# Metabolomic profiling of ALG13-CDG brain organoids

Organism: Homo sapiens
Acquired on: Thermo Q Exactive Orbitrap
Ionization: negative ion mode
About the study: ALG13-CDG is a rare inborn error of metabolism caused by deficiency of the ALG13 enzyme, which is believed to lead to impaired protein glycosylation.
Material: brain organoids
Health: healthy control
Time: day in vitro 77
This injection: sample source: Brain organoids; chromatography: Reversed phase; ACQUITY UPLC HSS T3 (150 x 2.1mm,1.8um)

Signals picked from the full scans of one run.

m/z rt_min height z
306.062 9.67 5.6e5 -
217.083 9.68 1.3e7 1
476.075 9.68 5.4e5 -
426.035 9.69 1.9e6 1
306.069 9.69 1.9e6 -
306.085 9.69 1.5e6 1
119.035 9.70 7.5e6 1
146.046 9.71 9.5e6 -
272.089 9.71 2.8e6 1
733.118 9.71 7.5e5 -
305.045 9.71 5.1e5 -
613.161 9.72 1.1e7 1
304.060 9.72 4.1e6 1
322.071 9.72 2.0e6 1
307.074 9.72 1.9e6 -
360.122 9.72 1.7e6 1
406.001 9.72 1.3e6 -
711.137 9.72 1.0e6 1
362.993 9.72 9.7e5 -
99.009 9.72 9.7e5 -
361.995 9.72 7.9e5 -
920.239 9.72 7.7e5 1
404.053 9.73 9.5e6 1
635.142 9.73 2.7e6 1
95.952 9.73 7.7e5 -
138.980 9.73 7.4e5 -
410.061 9.73 6.1e5 -
370.056 9.73 5.9e5 -
508.101 9.73 5.8e5 -
536.096 9.74 1.4e6 1
338.066 9.75 2.7e6 1
354.060 9.75 2.4e6 -
146.046 9.76 1.7e7 -
230.015 9.77 9.7e5 -
144.067 9.80 1.2e6 -
102.056 9.80 6.8e5 -
99.009 9.81 8.0e5 -
311.014 9.81 6.1e5 -
306.093 9.81 5.0e5 -
229.012 9.82 1.7e7 -
147.049 9.82 1.0e6 -
228.049 9.82 6.0e5 -
302.045 9.82 5.0e5 -
121.030 9.84 4.5e6 -
110.985 9.84 3.9e6 -
319.043 9.84 2.6e6 1
117.056 9.86 1.8e6 -
199.001 9.86 5.0e5 -
160.062 9.90 7.2e6 1
300.048 9.90 4.3e6 1
288.120 9.90 3.6e6 -
201.026 9.90 1.3e6 -
72.993 9.90 1.1e6 -
238.870 9.90 1.1e6 -
222.999 9.91 6.6e5 -
134.047 9.91 6.3e5 -
98.025 9.91 5.6e5 -
118.927 9.91 1.4e6 -
178.973 9.92 5.2e6 -
346.295 9.92 6.3e5 -
216.854 9.94 9.4e5 -
116.035 9.94 8.6e5 -
114.934 9.95 2.3e6 -
155.002 9.96 9.9e6 -
117.929 9.96 5.2e6 1
127.001 9.96 2.5e6 -
142.020 9.96 1.6e6 -
145.062 9.96 1.2e6 -
169.062 9.96 5.3e5 -
171.030 9.99 2.2e6 -
206.968 9.99 1.9e6 -
242.873 9.99 5.6e5 -
185.043 10.00 3.3e6 -
217.003 10.00 1.6e6 1
237.871 10.00 8.7e5 -
260.975 10.00 6.3e5 -
239.871 10.00 5.5e5 -
300.127 10.01 1.4e6 1
204.904 10.01 1.1e6 -
341.025 10.01 9.8e5 -
213.038 10.01 9.2e5 -
156.991 10.01 8.8e5 -
213.017 10.01 5.7e5 -
356.998 10.01 5.2e5 -
144.967 10.01 5.1e5 -
259.022 10.02 1.7e7 1
240.871 10.02 1.4e6 -
234.872 10.02 8.8e5 -
317.976 10.02 6.8e5 -
156.001 10.02 6.0e5 -
223.020 10.03 1.9e6 -
130.944 10.04 1.2e7 -
289.033 10.05 1.1e7 1
371.035 10.05 5.1e5 -
119.035 10.09 5.9e6 -
133.992 10.09 4.7e6 -
161.914 10.12 1.0e7 -
146.966 10.12 8.0e6 -
237.950 10.14 8.1e5 -
376.208 10.14 6.0e5 1
111.020 10.15 1.9e6 -
174.002 10.15 1.6e6 -
161.914 10.16 1.2e7 -
146.966 10.16 9.0e6 -
124.984 10.16 5.2e6 -
326.193 10.16 2.9e6 1
155.010 10.16 2.0e6 -
162.914 10.16 1.4e6 1
159.965 10.17 1.8e6 -
159.919 10.18 6.1e5 -
146.966 10.19 9.1e6 -
143.992 10.19 5.0e6 1
181.947 10.19 1.8e6 -
188.018 10.19 1.2e6 -
207.879 10.19 5.1e5 -
130.944 10.19 9.6e6 -
200.859 10.19 5.1e5 -
171.986 10.23 4.1e6 -
130.015 10.23 3.0e6 1
162.041 10.23 1.3e6 -
130.051 10.24 8.9e6 1
88.040 10.24 9.2e5 -
130.944 10.25 1.1e7 -
130.051 10.29 7.4e6 -
322.044 10.29 1.8e6 1
130.944 10.31 1.2e7 -
155.002 10.31 7.8e6 -
156.895 10.32 1.4e6 -
662.603 10.36 5.8e6 2
540.054 10.36 1.9e6 1
711.090 10.36 1.4e6 2
760.077 10.36 1.2e6 1
73.569 10.36 1.1e6 -
744.104 10.36 6.8e5 1
1004.640 10.36 5.0e5 2
993.649 10.37 1.7e6 2
73.569 10.37 7.0e5 -
155.002 10.38 7.0e6 -
169.012 10.39 7.4e6 -
130.944 10.40 1.1e7 -
119.035 10.40 7.1e6 -
110.976 10.40 1.7e6 -
105.019 10.40 6.1e5 -
171.041 10.41 6.4e6 -
160.893 10.41 1.6e6 -
184.986 10.41 1.4e6 -
199.022 10.41 1.2e6 -
202.903 10.41 7.7e5 -
206.968 10.42 2.1e6 -
201.904 10.42 7.3e5 -
213.038 10.43 1.3e6 1
259.022 10.44 7.7e6 -
171.041 10.45 1.1e7 -
203.067 10.45 7.9e6 -
171.041 10.47 1.2e7 -
203.067 10.47 9.2e6 1
259.022 10.47 8.7e6 -
128.035 10.47 5.0e6 -
127.051 10.47 4.7e6 1
285.070 10.47 8.9e5 -
302.992 10.48 8.2e5 -
168.991 10.49 5.3e6 -
199.038 10.49 1.4e6 -
194.095 10.49 1.2e6 -
172.045 10.50 7.4e5 -
259.022 10.53 9.4e6 1
117.929 10.53 4.8e6 -
162.894 10.53 2.3e6 -
158.893 10.53 9.2e5 -
161.894 10.53 9.0e5 -
136.040 10.53 8.2e5 -
197.043 10.53 6.7e5 -
121.030 10.54 4.5e6 -
164.896 10.54 9.9e5 -
130.944 10.57 1.3e7 -
100.004 10.57 1.2e7 -
155.002 10.57 9.4e6 -
122.025 10.57 4.1e6 -
78.959 10.58 6.0e6 -
100.004 10.61 1.7e7 -
242.028 10.62 7.3e5 -
89.025 10.63 1.6e7 -
132.030 10.63 2.5e6 -
214.033 10.63 1.8e6 1
268.916 10.64 2.6e6 1
119.035 10.65 6.5e6 -
266.967 10.65 1.0e6 -
338.988 10.67 4.1e6 -
278.988 10.67 2.0e6 1
356.998 10.67 7.0e5 -
78.959 10.68 7.7e6 -
250.994 10.68 6.7e6 1
288.949 10.68 8.3e5 -
360.970 10.68 6.1e5 -
130.944 10.69 1.3e7 -
98.974 10.69 5.8e5 -
154.975 10.71 8.5e5 -
158.893 10.71 8.0e5 -
159.894 10.79 1.5e6 -
144.030 10.84 1.8e6 -
190.072 10.85 1.2e7 1
146.046 10.85 3.5e6 1
198.905 10.85 6.6e5 -
174.908 10.85 6.2e5 -
272.054 10.91 1.7e6 1
251.015 10.91 9.3e5 -
115.040 10.92 1.6e7 -
148.007 10.95 6.8e5 -
130.944 10.96 1.3e7 -
89.024 10.99 1.3e7 -
197.043 11.00 2.9e6 1
158.893 11.00 7.7e5 -
323.028 11.01 1.6e7 -
225.038 11.01 1.3e6 1
174.077 11.01 1.1e6 -
88.012 11.02 2.3e6 -
324.031 11.05 1.6e6 -
246.134 11.10 5.2e5 -
182.997 11.13 8.3e5 -
170.015 11.13 5.2e5 -
197.007 11.15 3.8e6 1
169.012 11.17 9.0e6 -
158.893 11.17 7.3e5 -
153.982 11.17 6.5e5 -
160.062 11.18 6.9e6 1
155.002 11.19 8.6e6 -
130.944 11.23 1.3e7 -
92.975 11.24 7.9e5 -
119.035 11.26 6.8e6 -
145.992 11.27 5.3e5 -
155.002 11.31 8.8e6 -
101.024 11.31 6.6e6 -
362.050 11.32 3.2e6 -
116.921 11.33 4.0e6 -
347.039 11.33 2.8e6 1
133.051 11.33 2.4e6 1
176.909 11.33 8.9e5 -
158.893 11.34 6.8e5 -
168.067 11.34 6.6e5 -
89.024 11.38 1.1e7 -
155.002 11.38 8.4e6 -
119.035 11.38 5.6e6 -
376.118 11.38 6.8e5 1
332.199 11.41 5.1e5 -
216.088 11.42 5.7e6 1
182.013 11.44 2.0e6 -
180.042 11.45 1.4e6 1
113.025 11.47 1.2e6 -
144.030 11.49 1.3e7 1
87.045 11.49 1.1e7 -
100.004 11.51 1.2e6 -
204.088 11.51 1.1e6 -
258.059 11.51 6.4e5 -
176.056 11.52 7.5e6 1
119.035 11.52 4.9e6 -
352.158 11.53 4.6e6 1
390.231 11.53 6.1e5 -
130.944 11.54 1.4e7 -
101.024 11.54 9.6e6 -
144.030 11.54 1.5e7 -
234.135 11.54 2.0e6 -
103.040 11.55 1.6e7 -
251.070 11.57 2.1e6 1
173.910 11.59 6.2e5 -
174.114 11.61 1.0e6 -
166.018 11.62 7.2e6 1
133.992 11.62 6.4e5 -
162.023 11.63 1.4e6 -
101.024 11.64 1.1e7 -
155.002 11.65 8.8e6 -
230.176 11.66 6.1e5 -
103.040 11.67 1.5e7 -
170.911 11.67 5.0e5 -
130.944 11.69 1.2e7 -
99.009 11.70 1.7e6 -
131.035 11.71 1.6e6 -
96.970 11.74 1.1e7 -
130.944 11.76 1.4e7 -
232.979 11.76 6.1e5 -
100.934 11.77 6.4e6 -
156.067 11.77 1.6e6 -
153.019 11.77 7.7e5 -
155.002 11.78 8.5e6 -
117.056 11.79 1.2e7 -
96.970 11.80 1.1e7 -
132.924 11.80 4.4e6 -
340.070 11.80 1.3e6 1
162.020 11.80 7.9e5 -
130.944 11.81 1.3e7 -
119.035 11.81 5.4e6 -
172.958 11.81 3.1e6 -
212.075 11.82 8.2e6 -
118.030 11.83 7.9e5 -
133.924 11.83 5.1e5 -
130.944 11.83 1.3e7 -
96.970 11.83 1.0e7 -
119.035 11.87 5.6e6 -
158.119 11.87 5.5e6 -
199.059 11.87 1.7e6 1
103.040 11.88 1.3e7 -
218.140 11.88 9.0e6 -
114.020 11.88 5.1e6 1
200.166 11.89 1.3e6 -
317.057 11.96 3.8e6 1
328.101 12.00 1.7e6 -
254.080 12.01 3.0e6 1
146.082 12.02 4.7e6 -
318.028 12.03 5.0e6 -
88.040 12.03 1.9e6 -
459.196 12.03 1.9e6 1
219.101 12.03 1.8e6 1
306.119 12.03 1.6e6 1
281.099 12.03 1.0e6 -
71.050 12.03 7.1e5 -
300.106 12.04 1.4e7 1
316.079 12.04 3.2e6 1
320.134 12.04 1.3e6 1
159.066 12.04 1.1e6 -
342.116 12.04 9.1e5 1
129.056 12.05 7.1e6 -
221.111 12.05 5.0e5 -
240.085 12.06 5.8e5 -
382.109 12.07 5.7e5 -
218.109 12.08 2.3e6 -
218.111 12.08 9.5e5 -
129.056 12.09 1.3e7 1
199.001 12.10 5.7e5 -
116.921 12.11 3.9e6 -
158.025 12.11 5.8e5 -
87.009 12.12 1.7e7 -
364.081 12.13 3.9e6 1
218.139 12.14 7.8e6 -
171.066 12.14 9.8e5 -
130.944 12.15 1.2e7 -
155.002 12.15 7.1e6 -
212.075 12.16 8.2e6 -
87.009 12.20 1.7e7 -
212.075 12.23 8.1e6 -
414.097 12.24 2.1e6 1
261.038 12.25 9.4e6 -
145.051 12.25 1.5e6 -
78.959 12.25 1.1e6 -
412.082 12.25 6.2e5 -
147.066 12.26 3.5e6 1
428.059 12.26 1.1e6 -
130.944 12.27 1.3e7 -
119.035 12.27 6.0e6 -
444.033 12.29 7.6e5 -
87.009 12.31 1.6e7 -
261.038 12.32 1.7e7 1
693.118 12.32 1.7e6 -
347.052 12.33 5.3e5 -
320.062 12.34 5.6e5 -
496.268 12.34 5.6e5 1
96.970 12.35 7.4e6 -
259.022 12.35 1.4e6 -
130.944 12.36 1.2e7 -
218.140 12.36 9.8e6 -
99.045 12.36 3.7e6 -
113.061 12.36 5.4e5 -
183.027 12.37 2.3e6 -
130.944 12.38 1.3e7 -
219.143 12.39 1.0e6 -
127.040 12.43 1.1e6 -
198.017 12.44 2.9e6 -
147.030 12.47 6.2e5 -
100.934 12.50 5.6e6 -
130.944 12.51 1.2e7 -
114.092 12.51 3.6e6 -
227.041 12.51 7.2e5 -
94.030 12.55 2.5e6 -
204.981 12.57 1.6e6 1
103.040 12.60 9.3e6 -
87.009 12.62 1.3e7 -
147.030 12.62 9.5e6 1
71.014 12.62 9.7e5 -
181.051 12.63 6.6e6 -
229.033 12.63 1.7e6 -
119.035 12.66 4.6e6 -
141.056 12.66 9.9e5 -
182.054 12.67 9.8e5 -
130.944 12.70 1.2e7 -
103.040 12.70 9.5e6 -
181.051 12.70 9.4e6 -
115.004 12.70 1.8e6 -
175.098 12.70 6.7e5 -
122.061 12.70 5.8e5 -
188.093 12.72 1.2e6 -
189.077 12.72 5.1e5 -
101.024 12.76 1.4e7 -
87.009 12.77 1.2e7 -
200.002 12.77 2.1e6 -
155.002 12.80 7.4e6 -
130.944 12.86 1.1e7 -
173.082 12.90 3.6e6 -
150.056 12.90 8.7e5 -
119.035 12.92 4.7e6 -
176.039 12.97 1.9e6 -
186.077 12.99 5.7e5 -
117.019 13.00 4.8e6 -
